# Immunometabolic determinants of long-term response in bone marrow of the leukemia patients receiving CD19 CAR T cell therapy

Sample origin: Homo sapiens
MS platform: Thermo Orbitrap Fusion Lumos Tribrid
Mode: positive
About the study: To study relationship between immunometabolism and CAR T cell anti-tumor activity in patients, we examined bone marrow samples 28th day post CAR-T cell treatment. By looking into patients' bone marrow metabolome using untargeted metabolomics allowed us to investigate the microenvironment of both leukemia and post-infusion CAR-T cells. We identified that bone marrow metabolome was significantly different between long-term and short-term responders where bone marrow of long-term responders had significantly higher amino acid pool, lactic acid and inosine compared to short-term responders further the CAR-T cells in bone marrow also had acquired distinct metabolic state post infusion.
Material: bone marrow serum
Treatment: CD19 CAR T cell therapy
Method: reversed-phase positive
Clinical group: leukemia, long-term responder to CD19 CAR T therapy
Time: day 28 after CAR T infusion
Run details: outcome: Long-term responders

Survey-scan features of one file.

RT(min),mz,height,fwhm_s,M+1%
6.40,178.2877,3.7e6,4,-
6.40,234.6851,2.6e6,3,-
6.40,104.5255,2.0e6,2,-
6.41,239.1040,2.7e6,3,-
6.42,231.3519,2.9e6,4,-
6.42,940.7588,2.1e6,4,-
6.42,104.5241,2.0e6,3,-
6.42,388.2546,1.9e6,4,-
6.42,469.3539,1.4e6,4,-
6.44,287.1004,2.4e6,2,-
6.44,130.0498,1.8e6,2,-
6.44,130.0079,1.7e6,7,-
6.44,149.9664,1.0e6,3,-
6.44,140.9819,8.5e5,2,-
6.44,120.0236,8.3e5,13,-
6.44,651.6569,1.2e6,2,-
6.44,652.3260,8.6e5,2,-
6.44,633.0736,6.4e5,2,-
6.45,897.9540,8.9e5,2,130
6.45,114.0913,8.8e5,2,-
6.45,160.1332,6.9e5,2,-
6.45,705.8763,6.1e5,2,-
6.47,125.9862,1.5e6,24,-
6.47,332.8717,8.1e5,2,-
6.47,140.9820,7.5e5,16,-
6.48,137.9870,1.5e6,20,-
6.48,139.9876,6.3e5,5,-
6.49,123.0403,6.0e5,6,-
6.50,217.1048,1.0e6,52,-
6.50,749.3824,8.7e5,2,-
6.50,102.0129,6.3e5,7,-
6.51,808.8328,1.4e6,2,79
6.51,783.8527,1.1e6,2,79
6.52,432.2804,3.5e6,2,23
6.52,126.1364,1.0e6,9,-
6.52,415.2539,7.6e5,2,-
6.53,215.1254,1.8e6,6,11
6.54,773.3142,4.0e6,3,70
6.54,202.2165,3.5e6,3,11
6.56,988.4992,2.7e6,3,94
6.56,143.0396,1.8e6,25,-
6.56,130.0079,1.8e6,14,-
6.56,988.2484,1.5e6,2,178
6.56,125.9862,1.4e6,5,-
6.56,983.9558,8.0e5,2,104
6.56,239.1490,6.9e5,64,-
6.57,200.2009,1.6e6,5,17
6.57,164.9941,9.6e5,116,-
6.58,759.8441,1.5e6,2,88
6.59,702.3444,5.2e6,2,100
6.59,842.8120,3.9e6,2,-
6.59,843.0121,3.3e6,2,-
6.59,702.8458,3.2e6,2,-
6.59,842.6112,2.9e6,2,-
6.59,702.1776,2.2e6,2,63
6.59,843.2131,2.0e6,2,-
6.59,843.4128,1.4e6,2,-
6.59,746.3534,1.2e6,2,51
6.59,842.4104,1.1e6,2,-
6.59,1053.0126,1.1e6,2,80
6.59,602.4399,9.0e5,3,-
6.59,602.1536,8.8e5,2,-
6.59,102.0130,7.2e5,47,-
6.60,610.0406,1.3e6,3,38
6.60,609.7897,8.7e5,2,81
6.60,357.2146,6.5e5,3,-
6.61,546.2175,2.5e6,2,53
6.61,565.1908,1.3e6,2,55
6.61,577.1811,9.7e5,2,75
6.62,476.3065,4.0e6,2,24
6.62,128.9507,1.4e6,12,-
6.62,125.9862,1.4e6,8,-
6.62,169.9773,1.3e6,57,-
6.62,459.2800,6.5e5,2,-
6.62,134.0599,6.1e5,2,-
6.63,183.1017,7.4e5,8,-
6.63,350.1632,6.6e5,2,-
6.64,113.9637,2.3e6,54,-
6.64,141.9586,8.1e5,51,-
6.65,811.5920,3.0e6,2,-
6.65,811.3915,2.7e6,2,-
6.65,811.7924,2.5e6,2,-
6.65,676.3274,2.5e6,2,66
6.65,811.9927,1.8e6,2,-
6.65,134.0600,1.7e6,3,10
6.65,676.1601,1.3e6,2,196
6.65,811.1912,1.3e6,2,54
6.65,1013.9866,8.3e5,3,106
6.67,169.0859,1.3e6,9,10
6.67,490.2859,6.4e5,2,-
6.68,120.0808,1.2e6,2,12
6.68,243.0993,7.6e5,3,-
6.69,218.2116,8.8e5,3,-
6.69,318.1912,7.7e5,6,17
6.69,290.1601,6.2e5,8,-
6.70,690.7990,6.3e5,2,81
6.70,520.3326,3.4e6,3,23
6.70,245.1361,2.5e6,2,-
6.70,223.1542,1.7e6,2,-
6.70,1050.4723,1.2e6,2,46
6.70,268.2119,7.8e5,2,-
6.72,128.9507,1.3e6,13,-
6.72,283.0077,1.2e6,2,-
6.72,285.0058,1.1e6,2,-
6.72,265.9811,7.2e5,2,-
6.72,120.0236,6.7e5,47,-
6.73,125.9862,1.4e6,36,-
6.73,137.9871,1.3e6,15,-
6.73,202.2165,7.5e5,3,-
6.73,139.9877,6.3e5,5,-
6.74,130.0079,1.7e6,12,-
6.74,276.1264,1.0e6,2,-
6.75,655.2806,2.6e6,2,67
6.75,864.4088,9.6e5,2,-
6.76,260.1857,5.2e6,2,16
6.76,692.8288,6.3e5,3,-
6.77,249.1962,1.9e6,2,19
6.77,743.0467,8.0e5,2,106
6.78,921.4303,1.7e6,2,48
6.79,564.3589,2.5e6,3,29
6.79,430.2436,1.6e6,2,23
6.79,211.1441,1.4e6,3,-
6.79,126.1365,9.2e5,13,-
6.80,779.6099,1.5e6,2,-
6.80,779.5190,1.3e6,3,-
6.80,779.7011,1.3e6,3,-
6.80,857.4699,1.0e6,3,-
6.80,857.3700,1.0e6,3,-
6.80,952.4097,9.9e5,3,-
6.80,857.5702,9.5e5,3,-
6.80,714.6429,9.1e5,2,-
6.80,1071.4597,9.1e5,3,-
6.80,857.2696,8.6e5,3,54
6.80,952.7440,8.3e5,3,-
6.80,1071.3355,8.2e5,3,-
6.80,779.7916,8.1e5,3,-
6.80,779.3361,8.1e5,3,-
6.80,659.8257,7.3e5,2,-
6.80,714.5590,6.6e5,3,108
6.80,952.8546,6.5e5,3,-
6.80,833.9360,6.4e5,2,96
6.80,1071.5847,6.2e5,3,-
6.81,304.2121,1.6e6,2,15
6.81,714.7272,8.8e5,3,-
6.81,952.5199,7.9e5,3,-
6.82,779.4277,9.2e5,3,-
6.82,139.9877,6.0e5,5,-
6.85,725.5887,1.8e6,3,45
6.86,608.3854,1.7e6,2,31
6.86,725.3380,1.1e6,2,113
6.86,580.6727,7.4e5,2,-
6.87,284.2069,2.1e6,2,-
6.90,128.9507,1.3e6,4,-
6.90,139.9877,7.1e5,5,-
6.91,453.3437,1.0e6,3,-
6.92,143.0395,1.7e6,2,-
6.92,652.4114,9.7e5,2,35
6.92,123.0804,8.5e5,28,-
6.94,281.1747,7.4e5,2,-
6.96,143.0396,1.6e6,4,-
6.97,130.0079,1.6e6,9,-
6.97,139.0754,1.2e6,3,9
6.98,145.0352,1.4e6,86,-
6.98,237.1485,1.3e6,3,16
6.98,601.2659,1.3e6,2,41
6.99,681.7941,7.7e5,2,64
7.00,128.9507,1.2e6,6,-
7.00,137.9872,1.1e6,24,-
7.00,111.0202,8.1e5,22,-
7.02,301.1185,7.0e5,2,-
7.02,319.1291,6.8e5,3,-
7.04,239.0915,4.7e6,3,13
7.04,663.2679,4.5e6,2,68
7.04,143.0396,1.6e6,22,-
7.04,1325.5258,1.0e6,3,73
7.04,682.2411,9.1e5,3,48
7.05,386.2749,6.8e5,5,24
7.06,793.4081,3.7e6,2,145
7.06,126.1364,9.6e5,10,-
7.07,178.2883,6.2e5,2,-
7.08,130.0079,1.5e6,6,-
7.10,167.0128,7.2e5,53,-
7.10,206.0812,7.1e5,3,-
7.11,705.2434,2.9e6,2,36
7.12,273.1673,2.3e6,5,13
7.12,698.7861,2.2e6,3,-
7.12,251.1853,1.1e6,5,12
7.13,430.3011,6.1e5,6,26
7.14,797.3696,7.1e5,2,-
7.15,699.2782,4.3e6,3,71
7.15,301.1185,9.1e5,5,16
7.15,228.2324,7.1e5,2,-
7.15,1397.5461,6.6e5,3,73
7.16,218.2116,1.3e6,2,-
7.17,154.9902,7.7e5,63,-
7.19,123.0403,7.1e5,61,-
7.20,130.0079,1.4e6,39,-
7.21,861.9098,1.4e6,2,63
7.21,862.1602,1.3e6,2,-
7.21,689.7296,1.3e6,2,-
